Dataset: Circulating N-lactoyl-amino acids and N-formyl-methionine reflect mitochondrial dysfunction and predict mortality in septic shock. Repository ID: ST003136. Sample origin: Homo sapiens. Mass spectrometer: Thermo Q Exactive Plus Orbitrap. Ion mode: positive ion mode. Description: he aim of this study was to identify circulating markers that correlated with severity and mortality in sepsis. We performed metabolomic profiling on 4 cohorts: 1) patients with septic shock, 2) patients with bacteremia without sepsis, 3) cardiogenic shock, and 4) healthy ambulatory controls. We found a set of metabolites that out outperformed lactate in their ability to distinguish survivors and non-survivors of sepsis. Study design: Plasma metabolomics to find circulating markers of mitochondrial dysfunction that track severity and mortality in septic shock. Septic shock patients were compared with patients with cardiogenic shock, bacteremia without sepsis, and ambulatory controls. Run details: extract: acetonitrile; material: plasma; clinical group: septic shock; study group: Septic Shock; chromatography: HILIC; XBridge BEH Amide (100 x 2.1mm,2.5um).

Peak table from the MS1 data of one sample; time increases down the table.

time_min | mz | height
5.36 | 249.037 | 1.3e6
5.36 | 279.048 | 8.4e5
5.36 | 378.139 | 8.3e5
5.36 | 394.134 | 7.0e5
5.36 | 189.135 | 5.1e5
5.36 | 201.076 | 4.3e5
5.36 | 247.129 | 3.8e5
5.36 | 375.098 | 2.9e5
5.38 | 607.176 | 7.0e5
5.38 | 266.069 | 2.5e5
5.38 | 78.956 | 2.4e5
5.38 | 85.040 | 2.2e5
5.38 | 105.068 | 1.8e5
5.40 | 699.082 | 1.8e6
5.40 | 226.972 | 1.3e6
5.40 | 198.053 | 8.9e5
5.40 | 645.132 | 7.9e5
5.40 | 282.903 | 4.3e5
5.40 | 283.117 | 4.0e5
5.40 | 264.928 | 2.6e5
5.40 | 152.047 | 1.9e5
5.40 | 186.053 | 1.9e5
5.40 | 647.131 | 1.7e5
5.42 | 267.111 | 2.2e6
5.42 | 377.934 | 1.5e6
5.42 | 473.913 | 1.5e6
5.42 | 156.042 | 9.2e5
5.42 | 256.982 | 8.6e5
5.42 | 244.947 | 8.1e5
5.42 | 279.111 | 6.5e5
5.42 | 212.956 | 6.2e5
5.42 | 333.925 | 5.8e5
5.42 | 475.911 | 5.7e5
5.42 | 235.949 | 5.1e5
5.42 | 324.949 | 2.2e5
5.42 | 169.961 | 2.0e5
5.42 | 232.074 | 1.7e5
5.42 | 200.068 | 1.4e5
5.43 | 218.943 | 1.8e6
5.43 | 753.034 | 1.7e6
